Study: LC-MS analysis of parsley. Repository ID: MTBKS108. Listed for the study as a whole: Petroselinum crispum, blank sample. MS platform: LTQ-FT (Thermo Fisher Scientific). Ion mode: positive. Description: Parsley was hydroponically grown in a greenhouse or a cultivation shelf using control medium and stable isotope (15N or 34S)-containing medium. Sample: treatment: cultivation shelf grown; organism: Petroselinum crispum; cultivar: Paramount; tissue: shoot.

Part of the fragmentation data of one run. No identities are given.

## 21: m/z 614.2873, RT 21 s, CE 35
strong (>30%): 538.8856 550.7230 567.8965 569.5962 571.0563 596.0710 598.5667 600.5038
medium (5-30%): 492.2700 529.4926 541.7720 555.1351 565.7844 578.4217 587.8469 593.6288 596.8954 607.0599

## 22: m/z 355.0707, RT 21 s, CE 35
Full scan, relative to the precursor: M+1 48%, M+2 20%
strong (>30%): 267.0349
medium (5-30%): 284.8833 339.0292

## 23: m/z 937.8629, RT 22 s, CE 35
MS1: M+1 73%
strong (>30%): 417.2380 431.2174 592.3340 706.6936 720.4882 722.5076 813.0933 831.5793 840.2800 852.2333 856.7527 873.5570 895.1895 900.0311 914.1350 919.5817 923.1755
medium (5-30%): 801.1339

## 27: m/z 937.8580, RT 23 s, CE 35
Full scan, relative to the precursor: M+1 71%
strong (>30%): 417.2189 847.4877
medium (5-30%): 305.0992 329.1900 431.1646 432.7358 449.2675 685.7730 788.3220 835.1600 869.4968 881.9451 898.9695 903.0317 911.5538 912.8489 922.6656 929.6039

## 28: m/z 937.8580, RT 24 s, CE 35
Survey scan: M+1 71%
strong (>30%): 417.2231 418.2086 432.0630 892.8388 900.6450 922.2738 923.3111 924.5466 935.9705
medium (5-30%): 419.1476 431.4452 435.1193 436.0799 790.5181 805.1095 874.8657 883.7692 908.4409

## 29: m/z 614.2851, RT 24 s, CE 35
strong (>30%): 595.7133 596.5569 605.2635
medium (5-30%): 533.7906 534.8179 550.8107 551.7753 565.8715 568.0219 570.7488 572.9478 582.9502 587.2224 592.3243 597.3566 598.8624 600.2050 601.9803

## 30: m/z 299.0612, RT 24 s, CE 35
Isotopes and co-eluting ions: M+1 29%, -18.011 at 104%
strong (>30%): 280.8926
medium (5-30%): 254.1462 269.1287 271.0662 281.9796 282.9863
weak (<5%): 192.9224 218.9412 255.0949 256.0125 256.8774 257.9257 266.8959 270.0845 272.1869 276.9327 278.9033 283.8216

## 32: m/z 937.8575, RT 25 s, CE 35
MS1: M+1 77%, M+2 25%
strong (>30%): 417.1412 431.0926 433.2739 825.4677 851.5724 857.8538 878.7664 910.7527 917.5533 919.6875 922.8596
medium (5-30%): 435.3571 447.1955 725.2288 761.6262 863.7695 894.2284 920.6683

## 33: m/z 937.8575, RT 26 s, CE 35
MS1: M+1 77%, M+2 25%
strong (>30%): 417.3989 431.2205 431.9896 435.2128 685.5020 896.3132 911.0235 931.0681
medium (5-30%): 317.2119 416.7546 433.2218 449.0125 509.0792 844.9290 850.9764 903.7631 907.1350 914.8888

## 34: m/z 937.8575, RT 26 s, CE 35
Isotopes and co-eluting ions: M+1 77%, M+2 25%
strong (>30%): 417.3685 418.2923 824.2455 895.4510 923.6250
medium (5-30%): 432.1094 433.2751 449.1387 709.6826 839.5783 871.7405 877.6578 879.5250 899.8320 903.6226 906.7471 910.3271 924.4667

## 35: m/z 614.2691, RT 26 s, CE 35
strong (>30%): 523.6724 534.6448 541.4999 567.7175 595.5723 596.7280 599.0754
medium (5-30%): 439.7913 521.1426 533.9197 568.9886 570.3640 586.3104 591.8991 593.2340 600.5453 604.8151 605.4550

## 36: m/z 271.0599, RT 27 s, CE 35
strong (>30%): 252.8921
medium (5-30%): 152.9003 226.9397 227.8057 229.8595 231.0195 239.8225 242.9916 250.7779 261.8714
weak (<5%): 145.0305 187.1792 215.1041 241.0633 255.2669 258.1431 262.7363 268.9544

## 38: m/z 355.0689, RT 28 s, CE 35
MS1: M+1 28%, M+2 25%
strong (>30%): 266.9763
medium (5-30%): 285.0486 322.8611 336.9162 337.8569 339.0541 346.1469
weak (<5%): 296.8388 311.9550 314.1272 326.0385 339.9075 345.3251

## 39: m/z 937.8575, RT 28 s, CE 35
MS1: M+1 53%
strong (>30%): 417.1469 449.3853 686.7916 902.2592 924.5389 930.6050 934.2375
medium (5-30%): 316.9637 418.2567 433.4712 435.0673 685.6352 724.7653 736.5950 858.7975 864.3602 877.3054 910.7729

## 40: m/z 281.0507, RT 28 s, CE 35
strong (>30%): 265.0028
medium (5-30%): 249.0665
weak (<5%): 262.8124 266.0475

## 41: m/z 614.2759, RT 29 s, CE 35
strong (>30%): 541.3592 595.6625 596.7612
medium (5-30%): 428.8813 524.9191 531.5304 534.3238 547.8877 550.4984 552.9405 568.2050 569.9870 571.4769 588.6405 590.3305 598.6044 599.3029 600.4671

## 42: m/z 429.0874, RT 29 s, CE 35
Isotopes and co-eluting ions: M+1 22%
strong (>30%): 341.0287
medium (5-30%): 413.0620
weak (<5%): 357.7888 411.9969

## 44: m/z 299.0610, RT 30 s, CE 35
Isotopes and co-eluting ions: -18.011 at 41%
strong (>30%): 281.0466 284.7989
medium (5-30%): 188.0746 216.1953 216.9760 255.3057 267.0065 271.1080 281.7055 283.0846
weak (<5%): 211.0315 225.2615 226.7633 245.2160 253.8371

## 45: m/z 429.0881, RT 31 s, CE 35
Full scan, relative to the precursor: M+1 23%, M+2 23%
strong (>30%): 341.1915 410.7508 412.6973 413.9936
medium (5-30%): 327.7932

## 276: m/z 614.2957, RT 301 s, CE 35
strong (>30%): 567.5511 568.6465 595.5165 596.4498 597.4195
medium (5-30%): 191.1614 221.0215 271.1882 281.1916 316.7975 393.9199 423.2245 483.4685 513.4490 521.6816 571.4700 572.3588 582.8619

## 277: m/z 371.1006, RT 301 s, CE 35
strong (>30%): 355.1691
weak (<5%): 283.2354 311.1078 324.9460 326.8848 343.3591 352.3509

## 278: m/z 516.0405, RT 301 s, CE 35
strong (>30%): 497.3381
medium (5-30%): 309.2817 353.2974 396.3859 419.8339 427.6531 452.8091 471.2321 475.0869 487.3082 493.7877 495.4445 498.4253 504.0731 504.9894 507.8795
weak (<5%): 333.8326 381.2065

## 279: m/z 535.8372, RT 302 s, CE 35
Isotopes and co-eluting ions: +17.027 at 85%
strong (>30%): 262.1312 284.2751 463.5190 492.0452 513.4881 521.7386
medium (5-30%): 226.2279 240.1510 475.4022 489.2089 491.2759 505.9273 506.9502 514.5062 517.0350 517.7070 518.3915 526.8714

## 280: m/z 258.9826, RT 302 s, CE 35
strong (>30%): 217.9856
medium (5-30%): 187.0308 201.0430 203.1188 213.0833 215.0965 217.2156 229.1650 229.9758 230.9111 233.1109 235.9865 240.2233 241.1221 249.8779 251.7419
weak (<5%): 168.9584 175.0649

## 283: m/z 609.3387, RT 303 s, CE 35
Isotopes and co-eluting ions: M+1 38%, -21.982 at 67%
strong (>30%): 547.7770 548.4803 549.5305 591.3585
medium (5-30%): 263.2451 291.6825 459.3715 516.2554 564.5723 579.5757 585.5175 587.6111 592.2775 593.1245 595.6156 599.6784
weak (<5%): 576.1807 583.5955

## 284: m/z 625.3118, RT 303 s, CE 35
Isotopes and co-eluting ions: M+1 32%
strong (>30%): 512.8852 535.8008 584.1060 589.7566 606.8581
medium (5-30%): 255.0977 384.3160 390.9382 445.2142 475.8692 529.1071 563.3739 567.4714 568.1235 569.4630 578.7044 602.2012 610.7431

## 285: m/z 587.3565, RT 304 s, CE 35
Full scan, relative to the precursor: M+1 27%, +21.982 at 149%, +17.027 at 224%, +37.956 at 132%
strong (>30%): 415.4288 493.2404 494.5672 564.9448 566.3206 568.5541 569.6036 575.4033 576.8452
medium (5-30%): 169.0373 373.1483 378.3712 422.3250 456.2424 543.4592 563.0524 573.2906 582.7154

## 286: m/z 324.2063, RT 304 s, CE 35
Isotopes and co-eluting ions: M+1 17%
strong (>30%): 268.1610
weak (<5%): 212.0662

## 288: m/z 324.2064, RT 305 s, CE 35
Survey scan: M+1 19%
strong (>30%): 268.1506
weak (<5%): 212.0714

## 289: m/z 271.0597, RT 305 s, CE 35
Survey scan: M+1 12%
strong (>30%): 153.0085 203.0891 224.9650 229.9403 243.2110 253.0997
medium (5-30%): 144.9848 149.0177 155.0713 158.1549 163.0935 183.0634 204.0614 211.0721 215.2347 229.1995 250.1506 256.1387

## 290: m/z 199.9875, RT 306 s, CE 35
strong (>30%): 158.8460

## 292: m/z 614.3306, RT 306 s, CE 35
strong (>30%): 317.1445 357.3754 363.2310 387.3388 421.3847 447.4092 454.6713 471.7179 523.8242 550.0640 554.8105 558.2147 575.6767 591.5427 595.4966 605.9039
medium (5-30%): 500.2808 572.6861

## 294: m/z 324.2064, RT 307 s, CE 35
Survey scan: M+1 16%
strong (>30%): 268.1245
weak (<5%): 212.0526

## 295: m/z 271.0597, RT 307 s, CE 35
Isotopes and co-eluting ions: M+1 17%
strong (>30%): 152.9348 229.0818 229.9704 243.0923 253.1263
medium (5-30%): 119.0261 120.9877 144.9670 176.8707 203.1640 204.8722 211.2201 225.0937 247.0720
weak (<5%): 135.1740 171.1690 213.8858 240.1320

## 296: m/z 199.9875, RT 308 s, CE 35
strong (>30%): 158.8399

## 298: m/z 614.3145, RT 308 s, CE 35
strong (>30%): 379.7350 497.3909 503.5529 534.6797 547.2994 562.2728 575.1686 587.4635 593.6070 595.8009 596.4061 598.2073 607.7291
medium (5-30%): 320.1753 450.4283 471.2899 588.2450 590.4354

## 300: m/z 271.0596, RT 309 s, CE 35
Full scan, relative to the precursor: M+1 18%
strong (>30%): 153.0451 228.9118 243.2718 253.1659
medium (5-30%): 118.9074 120.9510 145.0078 186.9429 199.0724 201.1307 203.0082 204.0325 211.1428 215.2199 225.1221 227.1834 229.9559
weak (<5%): 189.0098

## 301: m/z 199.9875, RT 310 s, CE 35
strong (>30%): 158.8426

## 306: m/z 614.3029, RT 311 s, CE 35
strong (>30%): 229.1230 304.3185 341.7023 486.0635 555.4501 557.4087 567.2286 596.0374 596.8153 606.8998
medium (5-30%): 407.2999 478.0938 517.5546 545.0662 570.8740 572.3760 583.6420 599.8532

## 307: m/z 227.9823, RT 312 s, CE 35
strong (>30%): 186.8875
medium (5-30%): 210.0631
weak (<5%): 200.2306 204.9935

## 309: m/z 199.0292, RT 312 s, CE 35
strong (>30%): 157.9058
medium (5-30%): 68.9921 80.9543 83.0461 95.0831 96.9856 106.9735 111.0867 121.1061 181.1340
weak (<5%): 67.0153 78.9555 85.9695 93.0424 100.0087 114.0686 128.1018 171.1674

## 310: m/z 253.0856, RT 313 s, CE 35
strong (>30%): 151.0523 211.9199 225.2007 235.1996
medium (5-30%): 127.0264 128.8732 151.9821 169.1641 170.9771 174.9633 185.1276 193.1493 196.9803 207.0764 217.1192 224.2273 229.8763 238.1310

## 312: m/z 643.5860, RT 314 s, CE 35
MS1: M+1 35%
strong (>30%): 432.9725 584.2842 596.5546 616.7553 620.4693
medium (5-30%): 427.0592 518.8401 580.2255 594.0598 600.0063 615.9092 619.4359 624.6537 625.3122 628.8160 634.4278

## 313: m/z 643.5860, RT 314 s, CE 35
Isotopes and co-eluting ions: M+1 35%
strong (>30%): 518.8620 582.7567 590.6188 593.9617 598.0699 603.1774 608.0033 623.8535 625.7311 631.8163
medium (5-30%): 199.2235 440.2590 478.0677 600.9632 604.0682 613.4224

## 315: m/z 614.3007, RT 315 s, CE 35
strong (>30%): 572.8425 573.6949 595.6397 604.8250
medium (5-30%): 299.1823 334.3440 355.2690 381.4418 397.6999 443.1217 504.3391 516.5296 526.3994 534.6249 555.7691 568.2116 577.7482 597.1536

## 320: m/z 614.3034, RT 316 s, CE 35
strong (>30%): 410.1240 477.6736 489.5873 585.5143 593.5504 595.4332 596.0795
medium (5-30%): 335.3616 516.2888 521.2467 525.9698 534.6027 540.7249 551.7549 567.8224 568.8737

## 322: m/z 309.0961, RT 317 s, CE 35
strong (>30%): 126.9380 164.9394
medium (5-30%): 97.0005 99.0787 147.0387 169.0797 201.0064 203.0806 217.0193 231.0723 242.9986 244.7779 255.0901 263.0490 267.9601 273.0321 281.1959 291.2245

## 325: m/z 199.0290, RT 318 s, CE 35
strong (>30%): 157.8958
medium (5-30%): 68.9857 80.9712 82.9632 93.0520 95.0619 97.0659 100.0898 107.1061 111.0188 113.9734 121.0262 171.1217 181.1263
weak (<5%): 67.0048 72.0610 85.9424 128.1492

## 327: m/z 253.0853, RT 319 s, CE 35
strong (>30%): 151.0890 211.9765 235.1130
medium (5-30%): 126.9798 139.0922 141.1389 176.9587 185.0346 195.0723 197.1506 207.1345 211.1334 216.9888 225.0373 232.0755 232.9999 238.0391 244.7393

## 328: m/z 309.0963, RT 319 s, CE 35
strong (>30%): 126.9261 146.9240 291.0032
medium (5-30%): 98.9990 144.8681 165.0813 196.9898 198.9204 203.1500 213.0160 217.1399 230.9023 243.0914 252.3192 263.0021 267.8573 273.0918 282.3380

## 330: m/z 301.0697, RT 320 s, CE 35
strong (>30%): 286.0789
medium (5-30%): 260.0577 287.1747
weak (<5%): 283.0840

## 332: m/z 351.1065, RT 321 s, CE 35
strong (>30%): 108.9822 126.9910 187.0219 243.0710 309.9611 332.9661
medium (5-30%): 146.9619 165.0758 169.1051 175.0009 254.9595 263.0354 273.0440 291.1866 308.1487 309.2348 323.3542 330.0563

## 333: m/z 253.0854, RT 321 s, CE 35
strong (>30%): 151.0048 211.9156 235.0818
medium (5-30%): 81.0522 127.0693 129.0255 151.9631 177.1049 193.1988 194.1237 197.1333 207.1166 209.1642 211.1032 217.0118 225.1832 238.1130 239.1929

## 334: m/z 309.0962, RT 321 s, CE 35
strong (>30%): 127.0530 243.0127 291.2397
medium (5-30%): 96.8851 99.0357 144.9674 147.0263 165.0218 196.9045 203.1190 216.9687 227.1589 231.1050 244.8583 254.9891 263.1424 267.9337 273.1458

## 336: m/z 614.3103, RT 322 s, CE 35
strong (>30%): 469.3928 553.5986 555.0513 564.9996 573.5805 590.6855 595.7553
medium (5-30%): 226.2234 228.0336 289.2395 387.0608 475.1154 504.8828 522.6088 557.5513 568.1962 568.9326 586.1021

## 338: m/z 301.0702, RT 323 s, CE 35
strong (>30%): 286.0581
medium (5-30%): 260.0830 283.2361 287.1630

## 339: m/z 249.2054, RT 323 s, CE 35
strong (>30%): 173.0469 231.0715
medium (5-30%): 114.9166 116.9819 158.9387 175.0022 192.9548 203.0351 208.0440 220.8862
weak (<5%): 101.0615 161.1568 189.1478 191.0907 205.1884 208.9827

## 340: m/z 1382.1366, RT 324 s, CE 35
strong (>30%): 1051.1738
medium (5-30%): 1364.6780

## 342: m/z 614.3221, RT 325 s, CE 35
strong (>30%): 543.3417 575.0215 595.5950 596.9207 602.5891
medium (5-30%): 286.9992 302.6840 372.9926 393.4052 503.6930 506.9089 559.6086 567.9502 572.9120 578.7011 587.2842 591.1749 605.2234

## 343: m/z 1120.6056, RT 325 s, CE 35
strong (>30%): 567.3254 790.2574 1098.0563
medium (5-30%): 778.0958 890.1068
